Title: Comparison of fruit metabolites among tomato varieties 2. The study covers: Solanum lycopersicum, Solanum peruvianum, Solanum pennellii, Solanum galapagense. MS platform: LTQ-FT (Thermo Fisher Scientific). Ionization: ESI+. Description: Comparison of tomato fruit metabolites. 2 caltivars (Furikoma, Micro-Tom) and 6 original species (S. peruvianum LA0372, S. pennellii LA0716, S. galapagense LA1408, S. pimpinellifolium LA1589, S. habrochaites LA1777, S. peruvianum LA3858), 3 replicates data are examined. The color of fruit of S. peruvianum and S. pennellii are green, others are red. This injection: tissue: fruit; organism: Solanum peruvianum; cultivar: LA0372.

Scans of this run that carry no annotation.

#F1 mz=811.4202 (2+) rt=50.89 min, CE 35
666.211	137
680.253	499
681.016	115
722.761	119
723.547	42
728.044	75
736.745	999
737.453	306
788.270	152
788.915	68
793.694	92
794.464	31
802.320	37
1065.321	39
1066.483	82
1164.680	84
1165.544	171
1166.609	53
1221.449	37
1222.480	74
1223.590	33

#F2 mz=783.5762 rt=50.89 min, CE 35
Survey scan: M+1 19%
313.279	163
317.234	779
319.384	193
373.156	346
373.807	205
393.302	596
409.063	123
411.478	172
426.421	137
431.366	287
453.345	198
487.179	210
502.145	999
503.149	782
504.527	446
509.100	157
520.381	529
521.359	806
536.827	129
615.289	202
629.649	160
642.799	172
670.282	348
727.387	188
738.011	181
742.206	461
763.069	235
767.843	220

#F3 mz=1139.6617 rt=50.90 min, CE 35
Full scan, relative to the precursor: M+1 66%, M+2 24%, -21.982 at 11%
1010.484	32
1081.556	999
1121.573	381

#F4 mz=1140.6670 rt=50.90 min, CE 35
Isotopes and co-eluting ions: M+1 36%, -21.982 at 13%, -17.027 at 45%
1011.612	32
1081.485	198
1082.547	999
1083.610	33
1121.842	95
1122.638	371

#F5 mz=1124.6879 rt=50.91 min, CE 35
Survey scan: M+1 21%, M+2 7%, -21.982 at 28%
995.656	89
1038.706	38
1065.802	140
1066.597	999
1067.717	31
1096.559	49
1106.598	266

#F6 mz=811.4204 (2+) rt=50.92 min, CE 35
666.139	79
666.817	65
679.875	101
680.543	406
681.426	38
723.055	166
727.622	34
728.447	32
736.822	999
737.544	253
788.497	205
793.620	102
995.609	31
1065.423	52
1066.523	81
1164.545	84
1165.528	190
1166.550	39
1222.514	80
1223.599	32

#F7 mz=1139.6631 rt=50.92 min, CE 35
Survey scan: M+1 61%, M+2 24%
1010.508	42
1053.551	32
1081.579	999
1082.524	31
1121.535	380

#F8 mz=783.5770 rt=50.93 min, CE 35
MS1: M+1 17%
267.183	96
310.098	88
317.293	767
319.300	281
373.271	441
411.327	109
453.190	729
501.567	507
502.299	999
503.336	521
505.159	193
520.261	469
521.493	351
539.580	212
553.631	658
555.223	201
559.753	480
574.533	269
600.406	425
642.313	137
643.539	374
653.063	111
685.509	269
727.119	427
754.259	106
763.571	226
765.534	248
767.564	255

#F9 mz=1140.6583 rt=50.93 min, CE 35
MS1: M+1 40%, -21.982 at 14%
1011.635	37
1054.705	32
1081.636	144
1082.556	999
1083.529	31
1112.624	32
1121.987	71
1122.629	391

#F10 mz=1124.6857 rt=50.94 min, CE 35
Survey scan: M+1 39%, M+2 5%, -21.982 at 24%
995.672	78
1038.646	39
1065.944	164
1066.643	999
1067.586	35
1096.663	38
1106.695	282

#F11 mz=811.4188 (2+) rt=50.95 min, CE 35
666.218	168
666.938	64
680.195	539
681.019	222
722.963	171
728.251	81
736.757	999
737.457	409
788.537	302
793.568	86
794.521	41
802.109	53
1065.419	41
1066.429	76
1164.537	76
1165.525	194
1166.467	71
1221.536	36
1222.519	92
1223.496	55

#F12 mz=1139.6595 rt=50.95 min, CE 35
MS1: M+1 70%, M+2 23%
1010.632	37
1081.565	999
1082.611	33
1121.552	390

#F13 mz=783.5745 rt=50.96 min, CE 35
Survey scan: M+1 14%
317.132	373
327.186	275
373.220	272
439.445	278
453.314	234
502.545	467
503.508	236
519.562	498
520.407	407
522.261	227
531.481	420
545.240	246
553.747	827
554.428	991
558.456	519
584.271	226
611.960	322
614.528	556
642.478	471
684.133	442
693.229	451
698.592	267
701.726	238
709.435	216
748.244	264
760.781	350
763.266	298
765.542	999

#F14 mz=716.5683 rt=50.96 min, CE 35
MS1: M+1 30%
571.308	36
575.454	999
698.472	42

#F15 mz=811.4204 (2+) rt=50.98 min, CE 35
666.187	100
680.232	375
681.018	109
722.793	87
723.603	52
727.930	40
736.915	999
737.969	45
788.295	118
788.990	50
793.659	83
794.434	33
1065.374	31
1066.516	60
1164.564	53
1165.530	150
1166.522	43
1221.606	32
1222.561	51

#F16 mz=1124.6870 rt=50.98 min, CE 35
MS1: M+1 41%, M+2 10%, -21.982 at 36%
995.547	76
1038.619	43
1065.763	342
1066.636	999
1067.488	32
1096.646	36
1105.755	59
1106.631	271

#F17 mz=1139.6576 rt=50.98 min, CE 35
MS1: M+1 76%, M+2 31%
1010.616	30
1053.495	32
1081.581	999
1111.623	35
1121.590	393

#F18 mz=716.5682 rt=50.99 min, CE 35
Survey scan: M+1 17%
503.376	31
575.535	999
698.306	53
699.363	33

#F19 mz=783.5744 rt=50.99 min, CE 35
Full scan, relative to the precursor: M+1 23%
317.313	999
359.379	297
408.343	540
421.360	154
438.201	105
453.275	152
494.388	322
500.395	110
502.558	846
503.362	820
520.259	137
521.257	250
523.602	197
553.948	978
594.990	179
600.944	196
625.213	145
641.879	172
671.458	138
685.036	163
691.095	139
723.501	115
727.753	168
754.813	109
763.446	357
765.496	623
766.749	105
773.913	175

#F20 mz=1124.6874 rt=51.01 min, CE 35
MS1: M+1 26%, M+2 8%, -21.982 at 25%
995.571	77
1038.702	33
1065.819	277
1066.636	999
1067.654	31
1096.648	37
1106.488	300

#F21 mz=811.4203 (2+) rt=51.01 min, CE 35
666.299	115
667.073	31
680.277	505
681.079	142
723.006	159
728.169	50
736.411	191
737.037	999
737.908	46
788.525	208
793.668	98
801.854	49
995.473	38
1066.491	79
1164.522	90
1165.572	185
1166.565	62
1222.583	77

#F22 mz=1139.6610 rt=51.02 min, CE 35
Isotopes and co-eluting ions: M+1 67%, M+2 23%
1010.526	39
1053.594	32
1081.519	999
1082.557	41
1121.590	393

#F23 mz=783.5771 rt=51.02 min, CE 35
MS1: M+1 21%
313.001	106
317.335	517
357.109	176
373.247	156
380.415	187
431.153	167
453.375	150
474.107	406
491.420	122
502.418	999
503.397	261
505.416	116
517.236	215
520.249	892
521.402	267
522.363	112
523.115	188
538.278	114
553.554	339
554.234	281
573.648	181
629.433	245
644.156	258
708.912	240
725.825	128
726.701	103
755.658	107
765.359	418

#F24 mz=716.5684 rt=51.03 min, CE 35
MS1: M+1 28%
503.145	83
536.152	37
553.945	34
575.406	999
698.246	94

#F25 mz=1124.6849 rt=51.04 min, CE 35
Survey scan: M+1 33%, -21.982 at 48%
995.632	53
1038.634	41
1066.542	999
1106.569	234

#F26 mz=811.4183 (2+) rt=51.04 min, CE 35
666.317	113
666.984	33
680.217	392
680.990	106
722.779	87
723.449	39
728.254	43
736.942	999
737.882	37
788.452	208
794.072	75
995.516	34
1065.379	35
1066.408	53
1164.558	74
1165.472	136
1166.483	49
1222.527	52

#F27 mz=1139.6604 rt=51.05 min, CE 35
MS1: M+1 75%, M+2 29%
1010.483	36
1053.534	31
1081.565	999
1082.580	42
1111.566	35
1121.575	425

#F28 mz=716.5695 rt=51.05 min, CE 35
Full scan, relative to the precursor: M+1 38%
503.106	168
575.416	999

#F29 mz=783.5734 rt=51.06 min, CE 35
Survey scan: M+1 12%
317.260	722
373.190	349
405.702	221
408.284	212
449.514	199
453.297	600
474.811	332
491.147	219
502.384	999
503.136	290
505.258	228
520.243	477
521.293	341
531.122	253
533.523	440
553.636	536
563.856	227
573.270	211
599.921	226
600.640	272
642.536	414
659.807	208
722.193	564
727.309	304
730.868	312
736.982	249
739.402	191
743.488	192

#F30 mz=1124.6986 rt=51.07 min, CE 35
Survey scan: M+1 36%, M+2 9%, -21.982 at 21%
995.615	69
1038.661	32
1065.583	253
1066.585	999
1067.618	37
1096.664	33
1105.795	64
1106.640	214
